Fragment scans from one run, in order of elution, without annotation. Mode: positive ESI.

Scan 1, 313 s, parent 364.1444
strong (>30%): 341.1313 97.0693 265.2228 198.0886 87.0454 98.0636 249.1014 123.0443 205.0036 362.2075

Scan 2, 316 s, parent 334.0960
strong (>30%): 149.0595
medium (5-30%): 334.0967 150.0633 105.0334

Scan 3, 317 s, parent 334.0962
strong (>30%): 149.0594
medium (5-30%): 334.0959 150.0625 105.0334
weak (<5%): 215.0226

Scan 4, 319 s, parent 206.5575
strong (>30%): 105.0328 195.0501
medium (5-30%): 204.0547 165.1030 160.9851 197.0143 148.0869 182.1210 201.0809 138.0636

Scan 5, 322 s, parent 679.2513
strong (>30%): 365.1358 337.1050 366.1421
medium (5-30%): 338.1058 367.1414
weak (<5%): 677.4462

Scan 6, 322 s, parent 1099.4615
strong (>30%): 1099.4478
medium (5-30%): 1039.4545 800.3671 477.2641 919.3615 537.2812 693.1062 1065.1958 550.0107 1040.4269

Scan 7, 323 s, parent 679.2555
strong (>30%): 365.1374 337.1042
medium (5-30%): 366.1424 338.1057 367.1411

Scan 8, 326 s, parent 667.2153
strong (>30%): 337.1049
medium (5-30%): 337.2350 338.1089 353.1004 339.2509 373.2258 233.0780
weak (<5%): 391.2405 338.2454 354.1040

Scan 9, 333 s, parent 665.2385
strong (>30%): 351.1198 337.1061
medium (5-30%): 352.1223 338.1000 353.1249 365.1373
weak (<5%): 663.4122 107.0886 663.3755 335.2122

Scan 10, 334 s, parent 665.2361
strong (>30%): 351.1207 337.1035
medium (5-30%): 352.1227 338.1078 351.0724 335.2103
weak (<5%): 335.1352 353.1306 663.4050

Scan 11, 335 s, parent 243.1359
strong (>30%): 243.1360 85.1004
medium (5-30%): 207.0838 96.8958 127.1466 197.0751 227.2182 83.0511 240.0921 115.0555

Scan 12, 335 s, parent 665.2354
strong (>30%): 351.1199 337.1048 352.1241
medium (5-30%): 338.1072

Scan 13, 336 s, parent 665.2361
strong (>30%): 351.1190 337.1056
medium (5-30%): 352.1230 338.1071 663.4297
weak (<5%): 335.1238 371.2103

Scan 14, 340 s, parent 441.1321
strong (>30%): 441.1323
medium (5-30%): 163.0766 219.2057 87.0439 203.1612 111.1166 304.1396 423.3720 439.2877 269.1750

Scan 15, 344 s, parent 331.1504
strong (>30%): 149.0586
medium (5-30%): 150.0611 105.0339 329.1560
weak (<5%): 99.0832 171.1047 163.1468 95.0865 296.2151 329.1959

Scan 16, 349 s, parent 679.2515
strong (>30%): 337.1039 365.1361
medium (5-30%): 338.1071 366.1404
weak (<5%): 339.1135

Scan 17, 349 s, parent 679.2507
strong (>30%): 337.1036 365.1356
medium (5-30%): 338.1086 366.1396
weak (<5%): 339.1079 335.2166

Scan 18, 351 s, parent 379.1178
strong (>30%): 163.0736 379.1157 105.0331
medium (5-30%): 164.0788 295.2525 223.1347 163.0096 191.1026 298.1533
weak (<5%): 121.1007

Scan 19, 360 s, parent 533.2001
strong (>30%): 362.1277
medium (5-30%): 163.0761 363.1321 503.1370 399.1106 105.0326 521.1455
weak (<5%): 301.1089 504.1382 215.0220

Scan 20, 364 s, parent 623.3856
strong (>30%): 623.3798 621.3959 89.0592 322.2425 321.2381 133.0849 188.1033 365.1365 166.0911 85.1023

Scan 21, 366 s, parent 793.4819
strong (>30%): 793.4760 791.5004 791.0002
medium (5-30%): 133.0873 89.0598 177.1137 247.2077
weak (<5%): 782.4818 291.2335 790.0164

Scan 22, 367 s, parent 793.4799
strong (>30%): 793.4771 790.9987 791.5010
medium (5-30%): 133.0851 177.1134 247.2050 89.0607
weak (<5%): 782.4888 790.4770 790.0282

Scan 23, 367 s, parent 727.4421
strong (>30%): 727.4367 724.9590 725.4603
medium (5-30%): 133.0857 177.1131 89.0591 221.1383 247.2062
weak (<5%): 716.4469 243.1523

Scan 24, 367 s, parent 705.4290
strong (>30%): 705.4224 702.9448 703.4490
medium (5-30%): 365.1369 133.0847 89.0599 177.1125 694.4363 247.2053 291.2308

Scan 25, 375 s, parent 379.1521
strong (>30%): 379.1521
medium (5-30%): 363.3131 319.2252 377.2320 377.2873 320.2309 341.2057
weak (<5%): 195.1249 362.9793 213.0535

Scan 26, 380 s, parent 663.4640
strong (>30%): 663.4641
medium (5-30%): 365.1358 661.4469 323.2544 184.0723
weak (<5%): 660.5159 661.3621 133.0895 366.1460 337.0992

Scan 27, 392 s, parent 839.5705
strong (>30%): 839.5713
weak (<5%): 835.6195 836.6243 133.0868 837.6157 90.0643 89.0592

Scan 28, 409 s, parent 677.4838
strong (>30%): 677.4813 365.1360
medium (5-30%): 337.1019 675.4623
weak (<5%): 338.1120 355.2837 226.1218 304.1376 674.5157 366.1393

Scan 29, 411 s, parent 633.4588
strong (>30%): 633.4572
medium (5-30%): 630.2412
weak (<5%): 631.2465 337.1044 456.4084 261.1081 630.4923 217.8140 631.7675 377.2639

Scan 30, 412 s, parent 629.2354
strong (>30%): 629.2344
medium (5-30%): 409.1232 261.1063 611.4794 337.1049 507.1983 89.0600 338.1097 177.1159 311.2574

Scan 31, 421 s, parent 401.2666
strong (>30%): 401.2707 399.3069
medium (5-30%): 399.2370 363.3485 368.2515 159.1528 272.2461 311.2882 273.1645 365.1666

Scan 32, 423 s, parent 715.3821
strong (>30%): 337.1048 338.1089
medium (5-30%): 401.2646 615.4162
weak (<5%): 616.4319

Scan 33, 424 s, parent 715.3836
strong (>30%): 337.1050
medium (5-30%): 338.1088 401.2664 339.1126

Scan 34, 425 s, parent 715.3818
strong (>30%): 337.1045
medium (5-30%): 338.1075 401.2626
weak (<5%): 337.0271 402.2620

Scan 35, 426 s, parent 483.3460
strong (>30%): 483.3427
medium (5-30%): 480.2671 316.1717 481.3691 467.2983 209.1223 139.0321 208.8412 253.1243 421.3158

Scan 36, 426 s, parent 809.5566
strong (>30%): 809.5563 337.1034
medium (5-30%): 338.1076 495.3378 493.3411 807.4646 807.5215 259.1779 244.9036 242.2889

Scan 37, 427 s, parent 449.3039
strong (>30%): 449.3020
medium (5-30%): 89.0605 431.3488 231.1762 233.1439 446.3615 159.0815 407.3466 440.3953
weak (<5%): 136.1174

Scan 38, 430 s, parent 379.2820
strong (>30%): 379.2828
medium (5-30%): 377.2724 151.1003 121.0792
weak (<5%): 87.0456 159.1098 95.0490 339.2216 144.9891 326.2551

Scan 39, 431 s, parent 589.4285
strong (>30%): 589.4294
medium (5-30%): 411.3611
weak (<5%): 412.3702 429.3790 413.3699 586.4711 587.3405 255.1433 493.2141 543.9158

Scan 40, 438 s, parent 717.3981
strong (>30%): 337.1047
medium (5-30%): 338.1053 403.2823

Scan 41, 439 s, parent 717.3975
strong (>30%): 337.1039
medium (5-30%): 338.1082 403.2830
weak (<5%): 337.0350 339.1156

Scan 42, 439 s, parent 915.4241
strong (>30%): 601.3110 602.3173
medium (5-30%): 315.0970 789.9858 179.0669 259.0309 471.1829 545.2531
weak (<5%): 247.9323 500.2430

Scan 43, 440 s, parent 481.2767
strong (>30%): 481.2807
medium (5-30%): 479.3138 460.2476 158.9677 443.3557 175.1129
weak (<5%): 189.1677 425.2148 177.1112 133.0880

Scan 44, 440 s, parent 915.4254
strong (>30%): 601.3119 602.3148
medium (5-30%): 603.3205 315.0981 179.0675 259.0320
weak (<5%): 545.2587 677.9757 565.9679 443.1735

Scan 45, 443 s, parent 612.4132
strong (>30%): 612.4147
medium (5-30%): 87.0434 233.1747 119.0838 577.3624 610.4390 100.0813 117.0902 135.0787 267.1582

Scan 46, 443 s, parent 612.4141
strong (>30%): 612.4146
medium (5-30%): 610.4377 609.9408 117.0908 609.4351 175.1364 609.3516 186.1246 215.1441 610.4812

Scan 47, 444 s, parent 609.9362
strong (>30%): 607.4176 215.1265 186.1285 81.0314 273.1893 142.9511 411.3609 117.0865 595.9609 602.4300

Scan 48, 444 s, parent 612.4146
strong (>30%): 612.4145
medium (5-30%): 117.0915 215.1414 610.4473 609.4689
weak (<5%): 610.4075 118.0932 389.2537 233.1756 609.9546

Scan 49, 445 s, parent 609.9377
strong (>30%): 117.0876 273.1889 607.4521 142.9495 297.2439 244.1695 607.4170 157.1285 175.1156 81.0315

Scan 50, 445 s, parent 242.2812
strong (>30%): 142.9458 85.1002 223.1707 224.2389 142.9221 183.1700 217.8008

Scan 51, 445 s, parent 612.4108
strong (>30%): 612.4147
medium (5-30%): 215.1420 269.1355 302.2051
weak (<5%): 175.1340 595.3402 260.9645 273.1777 609.9335 609.3420

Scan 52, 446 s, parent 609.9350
strong (>30%): 601.4265 215.1463 609.9413 117.0937 606.7233 299.2267 607.4141 79.0668 204.1562 369.2818

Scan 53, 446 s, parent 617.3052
strong (>30%): 617.3051
medium (5-30%): 615.4267 614.4117 269.1378 613.4258 613.9180 365.8446 126.0974 142.9494 175.1496

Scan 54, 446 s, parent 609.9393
strong (>30%): 233.1734 117.0868 545.6931 337.1053 175.1281 360.7182 487.3315 139.1256 293.2060 423.3699

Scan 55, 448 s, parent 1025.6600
strong (>30%): 1025.6617
medium (5-30%): 1021.7014 979.6558 1021.6008 87.0430 1022.6982
weak (<5%): 223.1668 262.9084 981.6401 259.0387

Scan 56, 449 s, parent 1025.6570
strong (>30%): 1025.6616
medium (5-30%): 87.0440 567.3676 979.6449 1022.6611 981.6764 1022.7164 792.8577 131.1186 300.1783

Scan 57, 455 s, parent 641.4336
strong (>30%): 641.4388
medium (5-30%): 639.4349 639.4684 638.5489 89.0607 305.1597 337.1127 639.8968 484.9710
weak (<5%): 135.0973

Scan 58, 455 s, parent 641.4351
strong (>30%): 641.4363
medium (5-30%): 337.1087 639.4697 117.0925 244.1657 638.4229
weak (<5%): 313.2031 179.0766 630.9486 206.1482

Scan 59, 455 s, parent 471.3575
strong (>30%): 471.3620
medium (5-30%): 469.3343 453.3350 454.3524 163.0726 425.3478 426.3488 181.1275 455.3400 464.8324

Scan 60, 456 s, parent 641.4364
strong (>30%): 641.4374
medium (5-30%): 117.0896 639.4485 186.1267 325.2043 337.1038
weak (<5%): 244.1698 234.1755 638.9575 215.1415

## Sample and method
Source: Homo sapiens
MS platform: maXis
Preparation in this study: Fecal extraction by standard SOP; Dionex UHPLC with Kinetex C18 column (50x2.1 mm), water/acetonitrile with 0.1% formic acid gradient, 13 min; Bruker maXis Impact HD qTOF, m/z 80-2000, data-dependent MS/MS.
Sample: material: feces
Study: Danone fermentation study
Keywords: fecal, fermentation, fermented foods
Repository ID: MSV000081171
